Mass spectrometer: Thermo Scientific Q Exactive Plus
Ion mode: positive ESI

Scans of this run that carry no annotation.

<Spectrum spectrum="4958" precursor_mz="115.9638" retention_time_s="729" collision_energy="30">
<mz_values>70.157 97.425 73.306 56.507</mz_values>
<intensity_values>100 73 54 52</intensity_values>
</Spectrum>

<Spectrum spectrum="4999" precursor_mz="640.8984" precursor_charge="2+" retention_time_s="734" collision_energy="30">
<mz_values>355.263 373.273 409.182 356.266 89.060 871.500 427.192 133.086 853.489 872.503</mz_values>
<intensity_values>100 45 39 27 27 26 26 21 17 16</intensity_values>
</Spectrum>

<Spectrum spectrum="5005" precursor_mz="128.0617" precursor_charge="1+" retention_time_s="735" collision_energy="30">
<mz_values>69.761 97.427 68.723 121.043 82.685</mz_values>
<intensity_values>100 61 55 54 52</intensity_values>
</Spectrum>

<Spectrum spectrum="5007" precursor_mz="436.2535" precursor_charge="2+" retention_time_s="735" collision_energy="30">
<mz_values>355.262 409.182 427.193 356.266 463.215 445.202 481.222 407.166 410.183 400.232</mz_values>
<intensity_values>100 36 24 23 19 14 11 10 8 7</intensity_values>
</Spectrum>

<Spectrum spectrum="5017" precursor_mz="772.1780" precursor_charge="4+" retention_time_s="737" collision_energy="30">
<mz_values>302.078 237.076 385.091 302.580 429.118 221.138 281.101 577.134 621.159 473.144</mz_values>
<intensity_values>100 51 41 35 25 23 21 21 17 15</intensity_values>
</Spectrum>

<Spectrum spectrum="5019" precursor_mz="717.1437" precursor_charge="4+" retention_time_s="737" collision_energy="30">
<mz_values>302.078 206.057 302.580 237.075 385.091 206.559 221.138 429.117 281.102 577.133</mz_values>
<intensity_values>100 78 32 32 29 18 17 17 15 14</intensity_values>
</Spectrum>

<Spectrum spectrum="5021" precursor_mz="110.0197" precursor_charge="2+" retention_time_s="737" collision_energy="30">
<mz_values>70.005 128.778 70.008 152.545 60.081 65.650 107.612 128.103 65.927 64.338</mz_values>
<intensity_values>100 72 67 67 60 57 54 54 52 50</intensity_values>
</Spectrum>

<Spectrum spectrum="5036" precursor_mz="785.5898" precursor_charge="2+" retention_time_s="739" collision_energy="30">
<mz_values>357.278 358.281 375.288 339.268 161.132 215.179 175.148 135.116 201.163 147.117</mz_values>
<intensity_values>100 18 8 8 6 6 6 6 5 4</intensity_values>
</Spectrum>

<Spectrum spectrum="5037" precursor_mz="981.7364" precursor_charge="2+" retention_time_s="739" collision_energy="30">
<mz_values>357.278 358.281 375.288 339.268 215.179 161.132 175.148 201.163 135.116 376.292</mz_values>
<intensity_values>100 22 15 7 5 5 5 4 4 3</intensity_values>
</Spectrum>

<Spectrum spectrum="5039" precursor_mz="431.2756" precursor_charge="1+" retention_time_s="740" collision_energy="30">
<mz_values>431.276 413.306</mz_values>
<intensity_values>100 2</intensity_values>
</Spectrum>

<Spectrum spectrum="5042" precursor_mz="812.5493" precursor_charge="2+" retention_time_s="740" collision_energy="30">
<mz_values>357.278 411.198 429.208 803.489 358.282 785.479 409.181 412.201 804.493 161.132</mz_values>
<intensity_values>100 50 26 21 18 11 10 9 8 5</intensity_values>
</Spectrum>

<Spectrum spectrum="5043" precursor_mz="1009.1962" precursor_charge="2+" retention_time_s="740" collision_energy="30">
<mz_values>357.278 411.198 429.208 358.282 803.489 412.201 785.476 804.493 409.181 430.211</mz_values>
<intensity_values>100 49 27 22 19 12 11 10 8 7</intensity_values>
</Spectrum>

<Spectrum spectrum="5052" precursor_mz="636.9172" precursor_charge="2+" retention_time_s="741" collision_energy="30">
<mz_values>357.278 89.060 133.086 206.057 411.197 302.078 193.049 110.036 429.208 149.023</mz_values>
<intensity_values>100 84 65 63 58 57 46 38 32 31</intensity_values>
</Spectrum>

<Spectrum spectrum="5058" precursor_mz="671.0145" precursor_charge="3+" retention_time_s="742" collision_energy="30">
<mz_values>302.078 206.057 193.049 302.580 149.023 177.112 385.092 184.044 237.076 206.559</mz_values>
<intensity_values>100 58 52 34 28 25 20 20 19 14</intensity_values>
</Spectrum>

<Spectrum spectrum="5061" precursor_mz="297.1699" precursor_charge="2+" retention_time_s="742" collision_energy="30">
<mz_values>166.086 180.102 234.628 126.091 154.076 131.073 303.170 125.083 344.172 124.076</mz_values>
<intensity_values>100 85 46 46 38 20 17 16 13 13</intensity_values>
</Spectrum>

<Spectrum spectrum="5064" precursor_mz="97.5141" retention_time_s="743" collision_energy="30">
<mz_values>72.937 55.935 90.948 87.004 56.943 57.935 55.055 79.054</mz_values>
<intensity_values>100 46 39 32 24 13 11 8</intensity_values>
</Spectrum>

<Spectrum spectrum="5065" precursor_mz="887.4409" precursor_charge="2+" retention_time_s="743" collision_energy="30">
<mz_values>302.078 133.086 193.049 149.023 206.057 177.112 621.160 237.076 887.442 577.134</mz_values>
<intensity_values>100 90 85 64 48 40 38 32 30 30</intensity_values>
</Spectrum>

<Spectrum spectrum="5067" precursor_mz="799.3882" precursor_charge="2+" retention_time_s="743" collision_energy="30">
<mz_values>193.049 133.086 302.078 149.023 206.057 621.160 237.076 177.112 385.091 110.036</mz_values>
<intensity_values>100 86 85 80 52 45 38 36 31 30</intensity_values>
</Spectrum>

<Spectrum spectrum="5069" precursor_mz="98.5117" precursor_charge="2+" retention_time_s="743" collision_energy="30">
<mz_values>72.937 57.935 113.964 81.070 56.943 90.948 131.974 87.004 68.924 116.972</mz_values>
<intensity_values>100 83 42 34 34 33 30 23 21 16</intensity_values>
</Spectrum>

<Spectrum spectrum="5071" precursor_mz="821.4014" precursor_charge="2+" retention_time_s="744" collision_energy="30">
<mz_values>302.078 193.049 133.086 149.023 206.057 302.580 177.112 237.075 621.160 385.091</mz_values>
<intensity_values>100 88 80 63 51 34 33 31 27 25</intensity_values>
</Spectrum>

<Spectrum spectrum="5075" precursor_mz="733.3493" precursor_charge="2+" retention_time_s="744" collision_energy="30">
<mz_values>302.078 193.049 149.023 133.086 206.057 302.580 237.075 110.036 385.091 177.112</mz_values>
<intensity_values>100 73 55 54 51 27 26 25 23 21</intensity_values>
</Spectrum>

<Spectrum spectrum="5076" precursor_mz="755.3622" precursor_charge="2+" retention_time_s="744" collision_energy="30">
<mz_values>302.078 133.086 193.049 206.057 149.023 302.580 237.075 177.112 110.036 621.159</mz_values>
<intensity_values>100 65 63 44 43 29 26 26 25 21</intensity_values>
</Spectrum>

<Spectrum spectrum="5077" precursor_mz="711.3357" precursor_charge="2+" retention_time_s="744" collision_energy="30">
<mz_values>302.078 193.049 149.023 133.086 206.057 237.075 302.580 110.036 385.091 177.112</mz_values>
<intensity_values>100 80 55 54 50 30 26 25 23 21</intensity_values>
</Spectrum>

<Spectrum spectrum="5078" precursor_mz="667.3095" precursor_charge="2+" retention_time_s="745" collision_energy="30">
<mz_values>193.049 302.078 206.057 149.023 133.086 237.076 385.091 110.036 302.580 177.112</mz_values>
<intensity_values>100 96 60 58 55 42 34 32 24 20</intensity_values>
</Spectrum>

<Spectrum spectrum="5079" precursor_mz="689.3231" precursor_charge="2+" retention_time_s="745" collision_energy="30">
<mz_values>302.078 193.049 133.086 206.057 149.023 237.076 302.580 110.036 385.091 177.112</mz_values>
<intensity_values>100 80 56 53 50 30 26 25 24 20</intensity_values>
</Spectrum>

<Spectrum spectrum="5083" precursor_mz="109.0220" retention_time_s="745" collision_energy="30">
<mz_values>97.427 61.763 78.184 83.337 68.896 59.419 55.358 62.609</mz_values>
<intensity_values>100 30 29 29 25 24 24 23</intensity_values>
</Spectrum>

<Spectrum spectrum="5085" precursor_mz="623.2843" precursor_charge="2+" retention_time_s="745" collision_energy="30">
<mz_values>302.078 193.049 89.060 206.057 149.023 133.086 302.580 237.075 385.091 110.036</mz_values>
<intensity_values>100 55 45 41 35 29 24 18 15 14</intensity_values>
</Spectrum>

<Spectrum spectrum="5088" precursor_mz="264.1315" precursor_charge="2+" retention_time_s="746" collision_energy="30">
<mz_values>113.964 131.974 234.613 154.990 223.105 355.263 353.247 159.117 72.937 214.100</mz_values>
<intensity_values>100 67 36 33 25 24 24 21 21 15</intensity_values>
</Spectrum>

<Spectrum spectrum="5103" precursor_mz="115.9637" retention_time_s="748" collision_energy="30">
<mz_values>113.213 89.809 80.396 68.788 75.466</mz_values>
<intensity_values>100 92 91 90 77</intensity_values>
</Spectrum>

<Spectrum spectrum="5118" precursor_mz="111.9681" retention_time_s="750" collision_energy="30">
<mz_values>97.425 68.336 68.340 91.460 81.845 79.898</mz_values>
<intensity_values>100 98 79 26 24 23</intensity_values>
</Spectrum>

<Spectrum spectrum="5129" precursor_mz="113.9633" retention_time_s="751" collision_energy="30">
<mz_values>105.159 52.202 72.056 53.938</mz_values>
<intensity_values>100 89 85 84</intensity_values>
</Spectrum>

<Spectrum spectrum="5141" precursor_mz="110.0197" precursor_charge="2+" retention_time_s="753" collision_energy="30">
<mz_values>70.006 174.614 53.251 151.087 137.086 217.597 79.010 94.951 181.355 182.816</mz_values>
<intensity_values>100 71 70 67 66 66 65 63 62 62</intensity_values>
</Spectrum>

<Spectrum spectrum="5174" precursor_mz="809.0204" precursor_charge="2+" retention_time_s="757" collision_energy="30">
<mz_values>445.203 373.274 355.263 463.214 337.252 391.284 446.206 853.491 835.480 374.277</mz_values>
<intensity_values>100 94 92 53 35 31 23 23 22 21</intensity_values>
</Spectrum>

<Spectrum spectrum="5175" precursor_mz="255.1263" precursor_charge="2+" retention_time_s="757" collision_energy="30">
<mz_values>223.105 214.100 234.613 113.964 225.608 95.085 131.974 223.607 205.095 214.602</mz_values>
<intensity_values>100 79 75 68 53 44 41 26 24 24</intensity_values>
</Spectrum>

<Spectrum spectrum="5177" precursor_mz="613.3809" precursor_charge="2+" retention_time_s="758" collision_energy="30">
<mz_values>373.273 445.203 355.263 463.214 89.060 133.086 337.253 835.480 131.070 853.493</mz_values>
<intensity_values>100 94 79 45 34 26 26 23 22 21</intensity_values>
</Spectrum>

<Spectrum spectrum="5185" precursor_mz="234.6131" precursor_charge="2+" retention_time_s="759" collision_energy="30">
<mz_values>223.105 214.100 234.613 225.608 95.085 205.094 214.601 109.101 113.964 107.085</mz_values>
<intensity_values>100 97 50 46 43 34 26 25 21 20</intensity_values>
</Spectrum>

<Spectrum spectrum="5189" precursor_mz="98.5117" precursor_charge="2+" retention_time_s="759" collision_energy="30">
<mz_values>57.935 72.937 113.963 81.070 90.947 56.943 68.551 116.971 131.974 55.935</mz_values>
<intensity_values>100 79 51 39 33 31 27 27 23 16</intensity_values>
</Spectrum>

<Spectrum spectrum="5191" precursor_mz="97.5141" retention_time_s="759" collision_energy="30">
<mz_values>72.938 55.935 90.948 56.943 87.004 57.935 96.009 55.055 79.054 69.034</mz_values>
<intensity_values>100 45 44 34 27 11 8 6 5 3</intensity_values>
</Spectrum>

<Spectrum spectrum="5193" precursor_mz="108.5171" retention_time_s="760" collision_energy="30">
<mz_values>53.484 70.991 88.094 58.834 61.623</mz_values>
<intensity_values>100 86 86 78 76</intensity_values>
</Spectrum>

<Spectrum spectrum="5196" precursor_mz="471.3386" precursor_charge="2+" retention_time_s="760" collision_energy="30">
<mz_values>117.091 89.060 87.044 133.086 175.133 692.478 634.439 750.515 233.174 115.075</mz_values>
<intensity_values>100 46 33 30 28 20 20 13 10 9</intensity_values>
</Spectrum>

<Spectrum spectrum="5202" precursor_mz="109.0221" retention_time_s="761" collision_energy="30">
<mz_values>97.426 68.358 68.363 61.349 103.136 67.232 82.941 79.372 51.440</mz_values>
<intensity_values>100 82 78 28 26 25 24 24 21</intensity_values>
</Spectrum>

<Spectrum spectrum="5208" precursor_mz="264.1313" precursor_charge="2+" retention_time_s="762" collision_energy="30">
<mz_values>126.037 223.105 214.100 225.608 113.964 234.613 131.974 246.121 235.116 95.085</mz_values>
<intensity_values>100 73 63 62 50 50 34 27 26 24</intensity_values>
</Spectrum>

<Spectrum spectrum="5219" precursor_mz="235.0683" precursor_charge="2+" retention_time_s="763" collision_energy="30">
<mz_values>135.080 107.085 225.021 207.010 249.020 144.958 136.084 209.026 108.089 248.037</mz_values>
<intensity_values>100 90 25 18 12 11 10 9 7 7</intensity_values>
</Spectrum>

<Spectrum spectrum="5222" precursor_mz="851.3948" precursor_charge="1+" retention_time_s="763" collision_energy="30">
<mz_values>437.193 438.196 89.060</mz_values>
<intensity_values>100 10 1</intensity_values>
</Spectrum>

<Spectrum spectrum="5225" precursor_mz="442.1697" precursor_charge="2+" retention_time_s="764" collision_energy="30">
<mz_values>119.085 135.080 241.061 107.085 308.098 225.021 469.131 241.563 281.138 335.057</mz_values>
<intensity_values>100 76 43 21 18 15 10 9 9 9</intensity_values>
</Spectrum>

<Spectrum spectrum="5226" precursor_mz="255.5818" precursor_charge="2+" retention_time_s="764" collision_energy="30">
<mz_values>135.080 107.085 225.021 207.010 249.020 136.084 119.085 144.958 200.984 95.085</mz_values>
<intensity_values>100 53 18 12 10 8 7 7 5 4</intensity_values>
</Spectrum>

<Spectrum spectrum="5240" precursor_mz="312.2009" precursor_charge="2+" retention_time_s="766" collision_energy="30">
<mz_values>95.085 81.070 339.161 67.055 93.070 109.101 294.279 321.150 107.085 132.958</mz_values>
<intensity_values>100 100 97 67 46 45 37 33 30 29</intensity_values>
</Spectrum>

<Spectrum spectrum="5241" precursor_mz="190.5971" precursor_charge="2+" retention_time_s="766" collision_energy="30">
<mz_values>81.070 95.085 67.055 72.937 90.947 93.070 107.085 121.101 109.101 69.070</mz_values>
<intensity_values>100 75 75 45 44 35 34 29 29 25</intensity_values>
</Spectrum>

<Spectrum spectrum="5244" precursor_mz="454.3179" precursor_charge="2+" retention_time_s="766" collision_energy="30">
<mz_values>339.161 81.070 95.085 67.055 109.101 312.202 135.116 340.164 93.070 87.044</mz_values>
<intensity_values>100 36 35 20 20 19 17 16 15 15</intensity_values>
</Spectrum>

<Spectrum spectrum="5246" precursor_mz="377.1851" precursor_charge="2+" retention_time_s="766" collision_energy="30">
<mz_values>119.085 339.161 135.080 107.085 321.151 340.165 120.089 132.958 69.034 415.210</mz_values>
<intensity_values>100 54 37 13 10 10 7 7 5 5</intensity_values>
</Spectrum>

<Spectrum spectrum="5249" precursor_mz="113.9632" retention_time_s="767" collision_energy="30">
<mz_values>68.431 97.424 69.017 73.401 59.979 53.616 112.159 57.548 90.663 55.287</mz_values>
<intensity_values>100 59 17 17 17 16 16 16 15 15</intensity_values>
</Spectrum>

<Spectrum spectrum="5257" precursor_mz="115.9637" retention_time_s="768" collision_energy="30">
<mz_values>68.954 68.958 97.422 100.987 50.769 57.457 73.112 61.663</mz_values>
<intensity_values>100 71 59 49 43 42 36 36</intensity_values>
</Spectrum>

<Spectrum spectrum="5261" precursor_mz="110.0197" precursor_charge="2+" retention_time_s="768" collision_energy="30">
<mz_values>69.092 97.426 50.003 96.339</mz_values>
<intensity_values>100 34 28 26</intensity_values>
</Spectrum>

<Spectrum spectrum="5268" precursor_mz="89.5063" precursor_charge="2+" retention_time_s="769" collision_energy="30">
<mz_values>113.963 131.974 87.004 72.937 98.512 154.990 96.009 108.958 55.935 115.964</mz_values>
<intensity_values>100 58 54 27 22 20 11 9 5 5</intensity_values>
</Spectrum>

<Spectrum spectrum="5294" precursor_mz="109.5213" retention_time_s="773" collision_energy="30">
<mz_values>50.226 68.585 76.372 76.661 85.968</mz_values>
<intensity_values>100 91 91 90 88</intensity_values>
</Spectrum>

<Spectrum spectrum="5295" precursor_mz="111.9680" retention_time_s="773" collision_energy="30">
<mz_values>70.989 59.649 55.275</mz_values>
<intensity_values>100 83 82</intensity_values>
</Spectrum>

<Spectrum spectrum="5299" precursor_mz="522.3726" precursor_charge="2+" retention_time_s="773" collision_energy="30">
<mz_values>117.091 89.060 175.133 133.086 87.044 794.547 736.504 678.463 101.060 852.592</mz_values>
<intensity_values>100 36 31 25 23 19 19 16 14 12</intensity_values>
</Spectrum>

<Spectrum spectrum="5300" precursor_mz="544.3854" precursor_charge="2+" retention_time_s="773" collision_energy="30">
<mz_values>117.091 101.060 89.060 175.133 87.044 133.086 102.063 780.528 838.573 722.490</mz_values>
<intensity_values>100 93 39 33 30 25 21 16 15 14</intensity_values>
</Spectrum>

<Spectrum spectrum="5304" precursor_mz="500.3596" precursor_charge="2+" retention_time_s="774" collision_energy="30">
<mz_values>117.091 175.133 89.060 750.518 133.086 692.480 87.044 101.059 808.564 233.174</mz_values>
<intensity_values>100 35 27 26 20 20 18 15 14 13</intensity_values>
</Spectrum>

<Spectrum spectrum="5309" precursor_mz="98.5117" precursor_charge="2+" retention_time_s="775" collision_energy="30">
<mz_values>57.935 72.938 56.943 113.964 90.948 116.972 68.940 87.004 81.070 131.974</mz_values>
<intensity_values>100 91 35 33 30 23 21 20 19 16</intensity_values>
</Spectrum>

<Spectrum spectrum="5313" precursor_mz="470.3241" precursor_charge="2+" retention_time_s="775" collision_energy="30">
<mz_values>470.326 85.028 101.059 67.055 91.054 117.091 95.085 81.070 93.070 79.054</mz_values>
<intensity_values>100 91 9 9 7 7 7 7 7 7</intensity_values>
</Spectrum>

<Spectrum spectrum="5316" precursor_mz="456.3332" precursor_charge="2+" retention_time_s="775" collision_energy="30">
<mz_values>117.091 175.133 101.059 87.044 89.060 662.468 133.086 604.425 720.510 233.174</mz_values>
<intensity_values>100 32 27 18 17 17 16 12 11 11</intensity_values>
</Spectrum>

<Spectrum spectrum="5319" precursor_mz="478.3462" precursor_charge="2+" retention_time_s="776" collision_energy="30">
<mz_values>117.091 89.060 175.133 87.044 133.086 706.494 648.452 233.175 115.075 764.532</mz_values>
<intensity_values>100 34 33 28 19 16 13 11 11 10</intensity_values>
</Spectrum>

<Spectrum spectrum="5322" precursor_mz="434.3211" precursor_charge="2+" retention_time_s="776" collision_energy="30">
<mz_values>117.091 175.133 119.085 89.060 120.089 618.444 676.482 233.174 87.044 417.217</mz_values>
<intensity_values>100 37 26 20 18 18 16 15 14 10</intensity_values>
</Spectrum>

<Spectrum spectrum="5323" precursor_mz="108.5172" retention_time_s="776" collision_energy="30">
<mz_values>68.725 97.427 97.421 91.379 85.859 92.448</mz_values>
<intensity_values>100 69 56 30 27 27</intensity_values>
</Spectrum>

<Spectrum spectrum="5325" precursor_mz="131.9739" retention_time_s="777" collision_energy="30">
<mz_values>97.009 88.004 111.020 98.007 115.964 89.002 106.015 70.989</mz_values>
<intensity_values>100 50 49 46 32 30 13 11</intensity_values>
</Spectrum>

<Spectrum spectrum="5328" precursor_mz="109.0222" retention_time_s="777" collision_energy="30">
<mz_values>97.425 70.613 65.520 73.581 89.329 62.409 78.845 57.820</mz_values>
<intensity_values>100 99 80 77 76 72 69 68</intensity_values>
</Spectrum>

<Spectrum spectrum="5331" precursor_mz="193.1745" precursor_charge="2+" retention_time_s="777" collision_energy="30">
<mz_values>84.081 170.172 57.070 170.674 71.086 86.096 190.685 85.084 179.177 154.122</mz_values>
<intensity_values>100 80 31 20 13 10 7 5 5 4</intensity_values>
</Spectrum>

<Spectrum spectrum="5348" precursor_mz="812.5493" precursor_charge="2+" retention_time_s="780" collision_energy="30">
<mz_values>357.279 411.198 429.208 358.282 447.219 803.490 412.201 785.479 821.501 409.181</mz_values>
<intensity_values>100 41 24 19 19 13 8 8 8 6</intensity_values>
</Spectrum>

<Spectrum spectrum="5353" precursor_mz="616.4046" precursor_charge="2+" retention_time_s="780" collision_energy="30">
<mz_values>357.279 411.198 429.208 447.219 358.282 803.489 409.181 412.200 785.478 101.060</mz_values>
<intensity_values>100 48 28 21 17 12 9 8 7 7</intensity_values>
</Spectrum>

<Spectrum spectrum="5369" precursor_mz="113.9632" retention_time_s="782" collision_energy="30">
<mz_values>69.288 110.977 73.068</mz_values>
<intensity_values>100 44 31</intensity_values>
</Spectrum>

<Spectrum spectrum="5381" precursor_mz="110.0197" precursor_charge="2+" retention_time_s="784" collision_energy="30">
<mz_values>68.498 97.423 70.619 116.840 76.612 74.603 70.144</mz_values>
<intensity_values>100 55 21 19 18 18 18</intensity_values>
</Spectrum>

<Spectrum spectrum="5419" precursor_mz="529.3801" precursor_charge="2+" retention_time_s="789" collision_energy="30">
<mz_values>117.091 175.133 87.044 89.060 750.519 808.561 133.086 233.175 692.480 115.075</mz_values>
<intensity_values>100 35 28 27 20 19 19 12 12 12</intensity_values>
</Spectrum>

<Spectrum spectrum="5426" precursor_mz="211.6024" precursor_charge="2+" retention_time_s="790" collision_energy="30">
<mz_values>81.070 150.969 95.085 132.958 339.161 67.055 99.044 321.150 109.101 72.937</mz_values>
<intensity_values>100 84 84 69 68 58 57 52 44 40</intensity_values>
</Spectrum>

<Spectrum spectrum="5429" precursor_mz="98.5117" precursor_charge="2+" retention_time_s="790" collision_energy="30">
<mz_values>72.937 57.935 113.963 56.943 81.070 90.947 116.972 55.935 131.974 87.004</mz_values>
<intensity_values>100 90 27 26 26 21 21 17 15 14</intensity_values>
</Spectrum>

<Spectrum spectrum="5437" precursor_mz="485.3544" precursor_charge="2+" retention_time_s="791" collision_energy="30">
<mz_values>117.091 175.133 89.060 720.512 133.086 87.044 233.174 662.470 439.086 115.075</mz_values>
<intensity_values>100 37 26 20 20 19 18 15 14 13</intensity_values>
</Spectrum>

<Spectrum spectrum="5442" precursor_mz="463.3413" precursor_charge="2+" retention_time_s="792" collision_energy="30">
<mz_values>117.091 175.133 89.060 87.044 233.174 676.480 618.439 734.525 115.075 195.122</mz_values>
<intensity_values>100 37 20 18 16 16 12 12 10 9</intensity_values>
</Spectrum>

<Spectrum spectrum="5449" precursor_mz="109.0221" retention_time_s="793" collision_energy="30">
<mz_values>69.893 97.427 97.422 72.895 59.460 89.656 76.029</mz_values>
<intensity_values>100 75 69 60 59 51 49</intensity_values>
</Spectrum>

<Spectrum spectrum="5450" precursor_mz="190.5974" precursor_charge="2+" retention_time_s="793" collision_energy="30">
<mz_values>69.070 55.055 121.101 95.085 132.958 83.086 81.070 155.974 109.101 67.055</mz_values>
<intensity_values>100 67 64 64 62 59 49 45 41 39</intensity_values>
</Spectrum>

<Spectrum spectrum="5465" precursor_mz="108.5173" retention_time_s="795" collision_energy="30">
<mz_values>69.495 87.553 75.597 63.875 84.943 56.308 69.783 55.655</mz_values>
<intensity_values>100 40 38 36 36 36 32 30</intensity_values>
</Spectrum>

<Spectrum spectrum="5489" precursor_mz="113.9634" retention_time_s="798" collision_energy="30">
<mz_values>84.064 90.746 63.318 64.713 67.015 70.347 100.023</mz_values>
<intensity_values>100 97 94 91 91 85 83</intensity_values>
</Spectrum>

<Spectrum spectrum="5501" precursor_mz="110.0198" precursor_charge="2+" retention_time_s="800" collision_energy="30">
<mz_values>70.358 76.936 62.987 97.426 103.905 56.911 137.304 66.339 58.890 134.933</mz_values>
<intensity_values>100 69 66 64 62 62 59 58 57 56</intensity_values>
</Spectrum>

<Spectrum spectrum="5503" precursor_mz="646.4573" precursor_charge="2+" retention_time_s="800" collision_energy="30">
<mz_values>117.091 646.463 175.133 133.086 101.060 233.175 115.075 110.036 984.668 177.112</mz_values>
<intensity_values>100 46 40 37 22 19 18 15 15 14</intensity_values>
</Spectrum>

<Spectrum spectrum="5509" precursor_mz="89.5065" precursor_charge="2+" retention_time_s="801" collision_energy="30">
<mz_values>113.963 131.974 87.004 72.937 154.990 98.512 96.009 108.958 115.964 55.935</mz_values>
<intensity_values>100 62 56 28 22 21 13 10 8 6</intensity_values>
</Spectrum>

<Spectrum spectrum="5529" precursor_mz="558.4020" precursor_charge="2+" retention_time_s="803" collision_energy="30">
<mz_values>117.091 175.133 87.044 89.060 866.605 808.560 133.086 233.175 115.075 750.520</mz_values>
<intensity_values>100 39 33 26 19 19 18 14 12 10</intensity_values>
</Spectrum>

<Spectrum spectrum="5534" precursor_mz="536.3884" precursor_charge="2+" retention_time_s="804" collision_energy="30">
<mz_values>117.091 175.133 87.044 89.060 764.536 822.577 133.086 233.174 706.496 880.618</mz_values>
<intensity_values>100 40 31 23 20 18 15 14 12 10</intensity_values>
</Spectrum>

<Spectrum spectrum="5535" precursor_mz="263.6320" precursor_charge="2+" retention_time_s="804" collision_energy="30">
<mz_values>57.070 71.086 381.147 243.119 339.100 367.131 252.124 121.101 109.101 325.084</mz_values>
<intensity_values>100 43 23 17 16 15 14 12 12 11</intensity_values>
</Spectrum>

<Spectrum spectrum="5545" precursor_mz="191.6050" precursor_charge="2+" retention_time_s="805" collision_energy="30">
<mz_values>121.101 95.085 135.117 109.101 93.070 69.070 81.070 107.085 67.055 55.055</mz_values>
<intensity_values>100 59 57 51 48 44 44 37 34 33</intensity_values>
</Spectrum>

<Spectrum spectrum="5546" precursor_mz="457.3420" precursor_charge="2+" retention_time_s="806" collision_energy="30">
<mz_values>341.177 95.085 81.070 323.166 67.055 132.958 314.218 109.101 121.101 135.117</mz_values>
<intensity_values>100 60 54 33 28 27 27 27 23 20</intensity_values>
</Spectrum>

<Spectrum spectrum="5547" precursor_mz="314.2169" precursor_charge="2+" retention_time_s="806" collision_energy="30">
<mz_values>341.177 95.085 81.070 323.166 132.958 69.070 109.101 83.086 67.055 55.055</mz_values>
<intensity_values>100 96 83 62 55 51 47 45 42 36</intensity_values>
</Spectrum>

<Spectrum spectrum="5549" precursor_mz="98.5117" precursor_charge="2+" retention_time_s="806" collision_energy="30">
<mz_values>81.070 57.935 72.938 55.055 79.055 68.893 56.058 116.972 113.964 56.943</mz_values>
<intensity_values>100 92 52 42 41 40 33 29 29 27</intensity_values>
</Spectrum>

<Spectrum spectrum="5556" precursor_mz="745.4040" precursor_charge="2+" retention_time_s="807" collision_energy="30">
<mz_values>341.177 577.133 602.280 149.023 193.049 323.167 133.086 602.781 110.036 578.136</mz_values>
<intensity_values>100 83 50 47 38 35 27 26 22 22</intensity_values>
</Spectrum>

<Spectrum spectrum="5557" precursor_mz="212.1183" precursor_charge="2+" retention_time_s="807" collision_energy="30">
<mz_values>57.070 69.070 55.055 83.086 162.087 71.086 90.948 132.958 113.964 95.085</mz_values>
<intensity_values>100 98 74 67 62 47 38 37 37 33</intensity_values>
</Spectrum>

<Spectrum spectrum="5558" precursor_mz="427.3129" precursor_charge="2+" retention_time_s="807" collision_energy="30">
<mz_values>89.060 85.028 340.209 133.086 85.101 71.086 340.710 177.112 348.722 73.029</mz_values>
<intensity_values>100 96 67 54 29 27 20 19 12 12</intensity_values>
</Spectrum>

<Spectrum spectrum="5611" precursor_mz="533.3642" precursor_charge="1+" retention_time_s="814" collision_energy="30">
<mz_values>533.365 533.534 533.196 533.234</mz_values>
<intensity_values>100 1 1 1</intensity_values>
</Spectrum>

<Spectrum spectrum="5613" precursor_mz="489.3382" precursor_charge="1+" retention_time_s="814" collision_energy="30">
<mz_values>489.339 489.191 489.486 489.457 489.221</mz_values>
<intensity_values>100 1 1 1 1</intensity_values>
</Spectrum>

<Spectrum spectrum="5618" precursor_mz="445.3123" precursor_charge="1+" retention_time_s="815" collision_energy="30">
<mz_values>445.313 445.185 445.442 445.210 445.412</mz_values>
<intensity_values>100 1 1 1 1</intensity_values>
</Spectrum>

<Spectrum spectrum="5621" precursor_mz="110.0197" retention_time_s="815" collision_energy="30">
<mz_values>53.376 89.125 72.467 57.052 79.829 66.924</mz_values>
<intensity_values>100 88 82 81 81 79</intensity_values>
</Spectrum>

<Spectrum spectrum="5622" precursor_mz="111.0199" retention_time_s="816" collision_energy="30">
<mz_values>68.876 97.422 97.427 95.243 90.073 70.835 88.584</mz_values>
<intensity_values>100 43 40 27 27 25 24</intensity_values>
</Spectrum>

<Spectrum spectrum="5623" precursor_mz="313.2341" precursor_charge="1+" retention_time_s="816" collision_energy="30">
<mz_values>313.234 313.159 313.311</mz_values>
<intensity_values>100 1 1</intensity_values>
</Spectrum>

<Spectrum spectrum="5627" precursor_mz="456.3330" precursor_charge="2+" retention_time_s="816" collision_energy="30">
<mz_values>89.060 133.086 85.101 71.086 177.112 369.230 243.151 87.044 73.029 221.138</mz_values>
<intensity_values>100 55 35 32 26 25 20 20 19 17</intensity_values>
</Spectrum>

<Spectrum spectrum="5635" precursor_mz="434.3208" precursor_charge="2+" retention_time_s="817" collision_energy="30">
<mz_values>89.060 133.086 85.101 347.216 71.086 221.138 177.112 73.029 87.044 80.055</mz_values>
<intensity_values>100 57 44 41 40 33 29 21 20 17</intensity_values>
</Spectrum>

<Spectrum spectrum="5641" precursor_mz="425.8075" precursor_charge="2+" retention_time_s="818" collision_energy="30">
<mz_values>89.060 165.091 133.086 85.101 71.086 221.138 177.112 87.044 73.029 199.125</mz_values>
<intensity_values>100 74 56 42 39 35 32 24 18 15</intensity_values>
</Spectrum>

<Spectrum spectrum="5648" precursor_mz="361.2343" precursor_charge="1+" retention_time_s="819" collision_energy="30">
<mz_values>361.234 249.109</mz_values>
<intensity_values>100 1</intensity_values>
</Spectrum>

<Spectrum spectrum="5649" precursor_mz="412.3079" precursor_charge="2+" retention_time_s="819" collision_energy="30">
<mz_values>89.060 133.086 71.086 85.101 325.204 177.112 87.044 199.125 73.029 80.055</mz_values>
<intensity_values>100 54 47 46 41 27 23 22 22 21</intensity_values>
</Spectrum>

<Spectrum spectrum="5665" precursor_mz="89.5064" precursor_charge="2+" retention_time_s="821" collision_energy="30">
<mz_values>113.964 131.974 87.004 72.937 154.990 98.512 96.009 108.958 115.964 55.935</mz_values>
<intensity_values>100 65 56 27 21 21 13 10 8 5</intensity_values>
</Spectrum>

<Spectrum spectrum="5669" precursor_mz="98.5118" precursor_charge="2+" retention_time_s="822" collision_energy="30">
<mz_values>57.935 72.937 68.247 90.947 81.070 56.943 113.963 116.972 68.251 131.974</mz_values>
<intensity_values>100 71 39 37 37 31 25 20 20 13</intensity_values>
</Spectrum>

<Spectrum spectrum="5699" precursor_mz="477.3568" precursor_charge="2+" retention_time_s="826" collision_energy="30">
<mz_values>117.091 89.060 175.133 133.086 71.086 233.175 85.101 87.044 115.075 704.514</mz_values>
<intensity_values>100 54 46 29 25 25 22 19 15 13</intensity_values>
</Spectrum>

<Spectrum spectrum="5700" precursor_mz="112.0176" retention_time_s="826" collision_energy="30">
<mz_values>68.992 97.422 83.808 61.734 85.296 82.994</mz_values>
<intensity_values>100 86 59 52 47 45</intensity_values>
</Spectrum>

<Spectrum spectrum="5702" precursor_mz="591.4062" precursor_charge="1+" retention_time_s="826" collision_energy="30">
<mz_values>591.407 59.050</mz_values>
<intensity_values>100 1</intensity_values>
</Spectrum>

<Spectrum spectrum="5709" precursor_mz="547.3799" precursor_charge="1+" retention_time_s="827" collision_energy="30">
<mz_values>547.380 60.932</mz_values>
<intensity_values>100 1</intensity_values>
</Spectrum>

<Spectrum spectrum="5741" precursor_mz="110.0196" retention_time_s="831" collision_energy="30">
<mz_values>53.017 68.486 56.051 76.550 84.957 60.204 100.347</mz_values>
<intensity_values>100 95 92 86 86 83 82</intensity_values>
</Spectrum>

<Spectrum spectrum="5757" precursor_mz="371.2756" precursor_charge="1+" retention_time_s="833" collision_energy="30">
<mz_values>371.276 371.374 371.179 371.198</mz_values>
<intensity_values>100 1 1 1</intensity_values>
</Spectrum>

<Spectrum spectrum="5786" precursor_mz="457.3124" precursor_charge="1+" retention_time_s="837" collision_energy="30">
<mz_values>457.313 193.050 57.070 89.060</mz_values>
<intensity_values>100 1 1 1</intensity_values>
</Spectrum>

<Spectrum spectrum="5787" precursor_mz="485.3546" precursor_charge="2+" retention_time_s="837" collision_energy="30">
<mz_values>89.060 85.101 133.086 71.086 87.044 73.029 754.479 177.112 102.067 80.055</mz_values>
<intensity_values>100 61 56 53 27 22 21 19 14 13</intensity_values>
</Spectrum>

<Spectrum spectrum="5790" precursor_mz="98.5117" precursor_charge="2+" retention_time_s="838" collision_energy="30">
<mz_values>57.935 68.555 81.070 72.937 79.054 52.439 57.070 170.815 59.841 184.006</mz_values>
<intensity_values>100 93 77 49 22 19 19 18 18 17</intensity_values>
</Spectrum>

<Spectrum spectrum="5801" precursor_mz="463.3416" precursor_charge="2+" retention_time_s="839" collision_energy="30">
<mz_values>89.060 85.101 71.086 133.086 710.453 87.044 177.112 73.029 376.238 347.217</mz_values>
<intensity_values>100 74 71 58 28 27 23 20 18 17</intensity_values>
</Spectrum>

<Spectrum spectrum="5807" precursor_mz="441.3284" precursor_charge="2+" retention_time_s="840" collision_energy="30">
<mz_values>89.060 85.101 71.086 133.086 177.112 354.224 87.044 666.426 73.029 80.055</mz_values>
<intensity_values>100 69 67 58 24 22 22 22 21 15</intensity_values>
</Spectrum>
